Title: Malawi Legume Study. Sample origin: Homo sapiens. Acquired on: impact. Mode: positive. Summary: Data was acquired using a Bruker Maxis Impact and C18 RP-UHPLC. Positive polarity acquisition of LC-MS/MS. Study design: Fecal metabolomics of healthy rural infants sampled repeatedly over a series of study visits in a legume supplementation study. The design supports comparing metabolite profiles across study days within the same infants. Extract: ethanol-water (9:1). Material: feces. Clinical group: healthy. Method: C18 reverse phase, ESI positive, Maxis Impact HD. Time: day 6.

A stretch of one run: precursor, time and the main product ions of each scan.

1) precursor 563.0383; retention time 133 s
MZ;RA
156.015;410
271.029;392
293.017;9999
294.021;1240
295.020;475
311.023;1100
363.003;652
369.212;317
464.981;308

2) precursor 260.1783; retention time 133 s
MZ;RA
77.047;484
89.116;657
108.049;445
114.097;793
123.042;445
129.089;484
130.071;4990
130.108;425
144.084;445
146.067;735
149.017;406
153.082;716
172.083;812
177.050;367
196.904;445
198.055;484
199.085;367
207.109;522
209.112;406
223.209;425
231.023;522
237.920;754
238.046;387
243.104;503
243.152;2418
244.157;657
254.963;774
260.180;9999

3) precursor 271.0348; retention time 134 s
MZ;RA
92.056;1081
108.051;1445
116.033;583
156.016;9999
157.019;616
271.035;4704

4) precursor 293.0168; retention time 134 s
MZ;RA
118.069;764
146.067;637
153.061;892
163.010;701
185.054;828
191.031;955
199.958;1083
201.062;732
207.055;1083
248.027;828
257.024;828
258.146;637
263.140;701
271.025;860
273.815;605
277.151;923
282.132;892
293.016;9999

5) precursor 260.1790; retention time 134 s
MZ;RA
114.099;384
115.098;407
116.036;498
130.041;475
130.071;7851
149.050;973
155.007;475
156.016;362
157.023;475
167.007;498
172.082;1583
172.961;453
189.059;928
190.001;384
195.060;837
199.945;611
200.929;362
212.985;475
230.168;384
232.968;453
237.029;407
238.033;430
241.007;407
243.122;543
243.147;3530
243.180;430
244.158;498
260.180;9999

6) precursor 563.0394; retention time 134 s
MZ;RA
134.074;942
140.018;720
189.118;886
267.043;637
277.885;969
284.730;886
293.014;9999
293.972;637
294.018;1883
311.022;1136
313.010;720
388.283;1025
412.340;803
428.032;886
432.448;720
438.006;803
453.205;665
497.170;693
500.902;720
503.013;693
518.052;637
519.301;1053
520.826;720
520.983;831
522.990;637
536.119;720
537.535;831
555.151;665

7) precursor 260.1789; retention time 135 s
MZ;RA
86.043;885
89.115;767
114.098;619
130.070;6078
131.077;501
160.078;796
162.991;767
163.113;708
177.051;590
187.016;619
188.067;856
193.984;737
215.076;737
230.933;472
241.110;649
242.062;619
243.148;1711
245.140;531
260.177;9999

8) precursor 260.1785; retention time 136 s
MZ;RA
97.113;912
114.097;580
120.075;746
121.040;663
121.069;773
130.070;7070
132.098;967
171.045;773
171.095;580
182.016;829
187.077;635
189.065;1133
206.003;884
209.067;497
219.032;552
226.032;442
237.021;690
237.077;608
238.961;580
240.080;1105
241.182;552
243.149;2817
244.132;635
250.938;718
260.176;9999

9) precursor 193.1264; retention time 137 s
MZ;RA
91.060;582
107.052;300
119.091;491
120.087;364
125.064;373
131.091;782
132.056;309
133.068;428
133.106;9999
134.111;992
135.048;382
146.065;1638
147.067;437
147.125;491
150.111;364
152.950;491
161.065;309
174.059;337
175.117;983
193.124;4030

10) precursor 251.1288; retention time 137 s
MZ;RA
84.970;399
107.054;6572
108.061;516
112.120;366
121.068;349
129.144;433
130.049;316
133.105;615
145.038;466
159.108;433
170.059;333
175.973;333
176.152;782
177.044;333
177.072;615
196.049;549
205.126;333
206.124;948
208.029;599
208.094;399
211.050;516
212.940;549
220.019;482
226.057;466
232.056;383
233.126;715
234.130;715
251.129;9999

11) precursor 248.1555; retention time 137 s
MZ;RA
84.086;641
107.056;1001
112.120;1196
113.079;356
119.057;636
120.063;731
129.142;424
130.149;352
131.055;334
155.122;3767
156.125;411
163.043;578
178.078;384
182.074;338
207.086;826
210.070;600
211.117;483
225.095;8793
226.066;348
226.096;2013
227.108;343
227.151;943
229.163;356
229.205;3735
230.210;523
239.113;447
240.145;411
248.157;9999

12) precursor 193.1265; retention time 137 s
MZ;RA
91.062;820
105.075;420
119.091;451
121.070;308
125.067;790
129.077;318
131.091;523
132.053;461
132.078;420
133.106;9999
134.114;677
135.050;749
137.065;461
146.064;1395
147.072;503
147.121;984
148.040;308
151.974;318
175.115;882
182.097;318
193.125;5004

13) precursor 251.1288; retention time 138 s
MZ;RA
84.088;631
107.054;9584
112.117;1456
116.990;728
120.084;679
121.070;777
129.128;558
129.145;1407
130.144;607
149.063;485
152.070;728
164.012;413
176.145;1456
179.041;510
183.001;461
187.991;850
189.105;510
206.119;1019
220.140;558
221.977;583
230.004;777
230.206;510
232.216;510
233.127;655
234.123;655
234.953;583
245.093;655
251.129;9999

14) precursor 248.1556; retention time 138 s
MZ;RA
84.088;690
91.059;393
107.056;432
112.119;1236
113.078;580
119.055;1012
120.063;393
129.145;1069
155.123;3462
182.074;407
203.228;316
207.085;312
210.068;341
212.178;529
225.094;9999
226.098;1512
227.150;418
229.206;4255
230.210;395
239.107;326
240.144;848
248.156;8217

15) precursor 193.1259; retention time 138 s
MZ;RA
83.983;531
91.030;708
105.084;796
106.081;796
107.053;737
119.093;561
120.088;2419
121.071;1268
128.053;561
131.091;1593
132.068;708
133.108;9999
134.117;1711
135.049;501
135.124;885
141.987;767
143.973;679
146.065;4926
147.070;679
151.063;973
152.113;1033
165.093;856
174.056;1387
175.063;1033
175.112;1297
188.960;826
193.125;2301

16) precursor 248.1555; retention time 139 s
MZ;RA
84.087;472
107.057;256
112.118;712
113.078;339
119.055;666
120.062;366
129.146;362
155.123;2405
203.227;254
210.072;515
212.178;353
225.095;8446
226.098;1290
227.151;662
229.205;4384
230.210;449
240.143;583
248.156;9999

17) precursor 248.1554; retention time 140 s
MZ;RA
84.088;361
107.055;331
112.119;784
113.078;246
118.093;289
119.056;1028
120.063;297
129.145;581
155.123;2800
163.042;245
203.228;301
210.072;320
212.178;362
225.095;8012
226.098;1289
227.153;831
229.206;4563
230.207;666
240.142;457
248.155;9999

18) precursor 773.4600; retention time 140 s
MZ;RA
155.120;354
171.154;538
200.086;368
230.200;368
348.893;439
352.179;382
367.198;453
369.189;467
421.213;524
452.258;949
466.274;765
468.273;439
478.267;595
480.278;609
481.043;368
483.962;453
494.328;354
495.236;1119
495.298;9999
496.297;4816
497.298;1119
497.335;368
499.907;397
556.571;354
557.372;368
610.782;354
656.277;482
710.346;397

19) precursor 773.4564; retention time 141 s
MZ;RA
177.058;605
216.134;564
217.959;480
225.094;584
253.097;543
293.085;584
324.167;501
341.099;522
375.150;480
447.050;501
452.488;689
453.257;564
461.051;918
466.273;1148
479.288;480
488.042;689
495.301;9999
496.299;2756
497.294;584
501.536;480
517.290;626
521.328;731
571.073;522
587.154;480
598.804;522
615.356;564
669.335;731
673.583;689

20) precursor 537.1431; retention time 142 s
MZ;RA
161.031;374
177.031;366
187.010;1048
205.022;3794
206.024;473
223.031;7031
224.037;972
241.042;9999
242.046;597
259.051;1431
288.051;544
371.081;6039
372.060;316
372.093;566
373.084;575
389.091;5932
390.093;2024
391.099;468

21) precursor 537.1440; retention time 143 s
MZ;RA
187.010;718
205.021;2817
206.027;423
223.032;5751
224.037;674
241.042;8573
242.046;937
259.051;1611
371.082;8798
372.086;1340
373.086;414
389.092;9999
390.097;1571
391.095;477
412.111;325

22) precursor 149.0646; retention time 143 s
MZ;RA
93.077;957
103.061;568
105.044;306
107.056;1531
121.071;9999
122.072;940
149.065;9408

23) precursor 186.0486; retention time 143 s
MZ;RA
91.061;688
95.058;430
96.049;327
103.060;723
105.053;396
107.060;430
112.025;568
114.980;379
118.997;379
121.071;9999
122.071;861
126.065;447
128.954;447
131.057;447
149.066;9223
150.075;396
154.955;533
159.004;379
159.943;379
161.976;551
168.042;396
172.060;447
176.018;482
177.038;1119
179.022;723
179.046;447
181.951;482
186.050;740

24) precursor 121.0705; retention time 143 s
MZ;RA
77.049;682
91.047;424
92.063;303
93.077;1712
95.056;439
105.050;303
106.043;515
108.033;561
121.071;9999

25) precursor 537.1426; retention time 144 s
MZ;RA
187.012;576
205.022;3366
206.023;329
223.031;6498
224.031;442
241.042;9887
242.045;776
259.051;1337
288.053;447
371.082;8334
372.081;1660
389.036;380
389.093;9999
390.093;2123

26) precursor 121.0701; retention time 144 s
MZ;RA
91.058;276
93.075;1166
103.061;1640
105.049;414
121.070;9999

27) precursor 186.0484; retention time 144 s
MZ;RA
81.042;1423
84.954;884
93.074;1384
107.056;615
118.955;846
121.049;1192
121.070;8383
122.077;654
124.992;731
127.011;807
138.156;846
139.044;1577
149.066;9999
149.165;769
151.014;923
158.080;846
163.007;1307
165.045;1038
179.045;731
181.073;846
181.955;1269

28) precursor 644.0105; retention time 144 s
MZ;RA
84.061;695
137.068;778
171.102;666
215.144;666
259.066;750
262.114;1055
277.972;778
310.116;750
339.929;778
342.987;666
351.077;1417
362.231;861
371.011;778
385.022;889
404.118;889
423.043;833
437.991;833
438.021;806
473.443;806
483.026;833
493.396;806
494.084;972
536.889;722
568.521;889
577.557;861
621.165;695
641.007;1139
644.005;9999

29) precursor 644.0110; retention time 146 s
MZ;RA
161.009;630
216.952;655
221.102;655
265.092;655
281.142;705
303.239;856
335.987;806
370.933;630
396.989;680
415.861;806
429.211;655
443.169;756
451.000;781
475.402;680
482.959;680
487.868;680
512.680;932
518.888;655
527.931;655
537.994;756
540.047;881
556.323;731
565.801;680
585.096;655
595.024;806
641.008;1008
641.961;630
644.013;9999

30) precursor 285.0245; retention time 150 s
MZ;RA
92.057;2475
108.051;2490
111.069;470
121.092;387
123.089;346
129.102;346
137.136;318
144.088;332
156.017;9999
157.019;885
158.017;1245
184.079;401
193.004;346
193.149;429
195.116;304
197.045;373
199.085;346
203.033;332
211.997;429
214.055;525
229.073;401
231.051;318
233.808;442
233.966;442
251.138;332
267.099;318
274.154;567
285.025;4357

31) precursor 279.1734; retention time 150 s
MZ;RA
86.104;2068
103.061;1049
109.104;1636
120.087;9999
121.084;895
132.106;803
137.066;1173
145.105;833
162.062;2993
166.079;771
171.110;833
180.937;679
188.187;1327
189.005;617
190.053;1975
203.021;864
207.074;1049
211.071;648
212.090;864
216.964;741
217.025;710
233.171;803
237.985;987
253.266;1049
258.095;679
261.117;1049
272.162;864
279.172;2807

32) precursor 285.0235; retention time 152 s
MZ;RA
92.056;1319
108.051;2180
111.092;376
130.021;526
156.017;9999
157.022;752
285.024;6035

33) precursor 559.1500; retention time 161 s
MZ;RA
141.063;620
162.060;9999
163.057;978
190.051;2959
191.057;1122
191.098;859
207.090;620
208.065;2578
228.986;716
299.047;620
325.100;597
339.004;692
352.099;4033
353.110;2578
358.947;620
365.079;1002
377.055;692
382.951;644
422.035;692
434.260;811
442.044;668
446.076;620
474.667;668
503.299;620
541.152;787
556.128;740
557.200;883
557.315;668

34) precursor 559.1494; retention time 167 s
MZ;RA
128.069;931
143.109;776
162.059;9999
180.105;994
190.054;6147
208.065;4348
210.074;931
217.121;1273
242.976;839
247.150;1087
261.074;931
308.064;870
323.884;1087
334.080;1242
352.114;3508
353.125;1056
376.389;807
388.152;931
399.057;931
425.265;994
473.157;870
481.298;839
486.446;839
490.072;1056
539.060;962
540.005;870
552.452;1025
557.026;1553

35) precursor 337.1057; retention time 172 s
MZ;RA
95.018;731
98.994;783
105.078;652
107.057;627
112.115;783
130.071;835
146.066;1175
149.018;757
149.103;731
162.090;705
170.031;652
174.001;914
174.059;940
182.083;757
208.109;731
224.129;705
226.005;887
245.918;783
250.949;1254
256.104;783
274.039;652
300.995;652
304.936;652
317.095;809
331.081;992
331.214;835
335.173;1435
337.106;9999

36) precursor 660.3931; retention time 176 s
MZ;RA
110.064;558
171.120;751
175.114;715
185.095;751
200.080;663
201.122;646
203.107;803
288.196;995
299.143;611
299.208;1344
345.221;524
369.094;558
373.212;733
412.223;558
430.229;977
432.502;541
465.069;628
501.306;593
512.000;541
522.304;541
529.312;1378
530.300;733
537.579;558
555.968;524
556.645;541
577.086;733
600.124;558
660.393;9999

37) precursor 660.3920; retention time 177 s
MZ;RA
86.103;931
169.139;540
175.114;688
186.131;445
203.107;837
204.108;445
224.112;445
281.130;526
285.168;499
299.213;418
328.208;499
412.223;553
430.217;445
465.076;432
484.300;459
494.237;432
494.285;499
496.401;432
498.248;472
523.195;445
529.294;1080
557.888;540
577.120;459
643.368;526
645.334;486
658.266;472
658.372;459
660.393;9999

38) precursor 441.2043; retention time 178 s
MZ;RA
137.066;4253
143.009;909
180.109;879
186.069;821
189.120;821
224.150;850
232.931;879
234.080;821
243.241;1144
246.078;1056
252.916;997
288.126;1466
288.158;997
289.132;1642
356.077;909
356.789;909
380.244;1232
381.078;850
387.686;997
388.126;850
390.049;1056
395.786;1085
414.712;1173
422.170;879
424.149;1877
426.501;821
439.186;3313
441.200;9999

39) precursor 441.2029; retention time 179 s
MZ;RA
99.994;1774
137.064;1838
154.077;1097
187.119;968
190.069;871
201.077;871
202.064;1225
225.103;1129
233.155;1420
234.074;1032
246.089;1032
288.126;2129
289.134;1161
313.215;1000
317.151;2934
326.300;1225
330.052;1355
331.213;1677
336.657;968
342.988;903
355.097;1355
358.339;1387
374.059;1258
422.167;1032
424.170;1129
439.177;1645
439.249;1032
441.205;9999

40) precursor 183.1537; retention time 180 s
MZ;RA
85.071;1472
90.954;507
97.974;2666
97.998;939
113.968;1446
116.970;507
118.999;635
126.040;1091
141.965;914
143.965;406
148.062;888
156.144;9999
159.973;1599
161.016;406
169.069;635
176.986;1066
177.990;635
178.011;533
180.024;482
183.156;4746

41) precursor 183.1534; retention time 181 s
MZ;RA
84.966;384
85.072;925
100.082;349
113.971;715
119.965;366
131.977;436
141.961;401
141.995;349
156.144;9999
157.148;1413
159.974;1064
161.106;419
167.028;332
173.058;541
176.982;332
177.964;401
183.153;4433

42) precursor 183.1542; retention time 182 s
MZ;RA
81.082;876
85.073;1069
93.085;712
97.039;657
97.976;1506
100.085;657
113.973;1041
117.965;712
123.025;1041
131.979;822
132.974;521
134.967;493
137.977;603
155.980;1096
156.143;9999
157.127;575
157.152;1315
158.999;438
159.971;767
161.018;685
161.110;986
166.128;521
172.031;740
175.995;493
179.114;630
180.029;603
183.155;6684

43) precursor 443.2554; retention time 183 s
MZ;RA
96.051;865
130.128;1972
149.066;1514
206.123;3838
225.114;973
227.123;838
231.168;865
254.134;946
255.007;838
277.195;1351
278.182;1487
295.206;3325
297.209;892
299.141;1351
303.084;1271
303.169;1054
313.037;919
317.150;1919
357.047;1054
366.147;892
370.997;1000
392.997;1000
404.962;919
405.011;892
440.216;865
440.329;973
441.215;1189
443.254;9999

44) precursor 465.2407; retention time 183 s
MZ;RA
140.069;769
143.124;800
167.075;646
169.051;1077
177.083;1077
179.078;646
201.051;800
223.104;831
224.129;1046
234.062;707
242.079;707
245.076;800
248.057;738
252.040;1077
257.093;677
268.074;800
294.221;1661
326.172;707
359.391;677
379.201;954
389.101;769
419.396;738
424.144;862
433.839;923
444.186;677
459.562;1200
462.217;738
465.236;9999

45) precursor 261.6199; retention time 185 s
MZ;RA
88.044;3921
93.079;7060
107.057;9999
109.071;4707
132.972;4707
160.105;4314
165.071;4902
168.933;4118
173.014;3921
181.022;8236
189.092;4509
190.022;4707
190.071;3921
196.999;5292
198.924;5488
201.137;4118
211.098;6469
219.075;7060
220.098;5883
225.058;4902
237.035;4314
237.989;9608
239.998;4314
240.999;4314
241.075;4118
245.135;6078
249.079;5688
254.177;4707

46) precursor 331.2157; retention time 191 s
MZ;RA
83.092;5429
84.966;6574
149.067;8287
151.049;8287
179.104;8000
198.993;6855
199.090;8287
204.936;5143
210.897;8287
216.080;5715
220.151;7428
222.781;9432
231.050;9432
241.120;7714
243.021;6002
255.011;7714
255.118;5429
257.105;8000
265.963;9999
268.108;6288
277.908;7428
278.161;6288
290.043;6288
290.246;8000
301.152;6002
306.979;9145
312.967;5429
329.000;7714

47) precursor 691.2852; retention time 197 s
MZ;RA
86.105;708
176.072;708
183.101;821
207.104;906
232.079;878
234.143;878
256.262;1615
300.090;737
325.156;935
332.159;737
333.190;652
371.073;680
387.071;850
421.247;935
422.163;793
424.137;708
424.955;708
431.174;765
439.192;737
475.692;708
514.086;793
561.770;878
566.147;793
582.515;737
599.071;878
600.788;850
606.322;1388
691.277;9999

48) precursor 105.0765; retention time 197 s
MZ;RA
103.062;831
105.076;9999

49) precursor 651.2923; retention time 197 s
MZ;RA
128.114;690
167.073;1034
231.070;2069
232.068;640
236.083;640
250.150;3498
264.095;690
267.174;9999
268.169;2069
295.098;837
299.170;1010
367.117;1503
437.118;1232
454.068;763
456.160;837
486.429;1034
491.714;862
494.726;862
505.546;837
519.252;690
523.602;813
535.124;665
541.161;862
547.967;837
550.715;936
574.078;788
592.466;690
651.291;4089

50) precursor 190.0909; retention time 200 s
MZ;RA
130.071;9999
131.075;769
172.083;1794
173.084;365
190.090;2524

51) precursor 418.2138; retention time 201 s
MZ;RA
85.102;537
149.029;518
167.076;633
200.946;576
206.008;518
220.104;1075
228.035;518
232.056;537
233.112;1362
234.119;1362
235.125;1900
246.046;3320
249.146;2187
257.189;652
264.060;2553
264.101;787
265.050;787
272.184;652
291.105;557
294.139;9999
295.138;921
337.036;806
360.671;537
362.909;518
373.109;518
375.669;557
400.113;672
418.219;7333
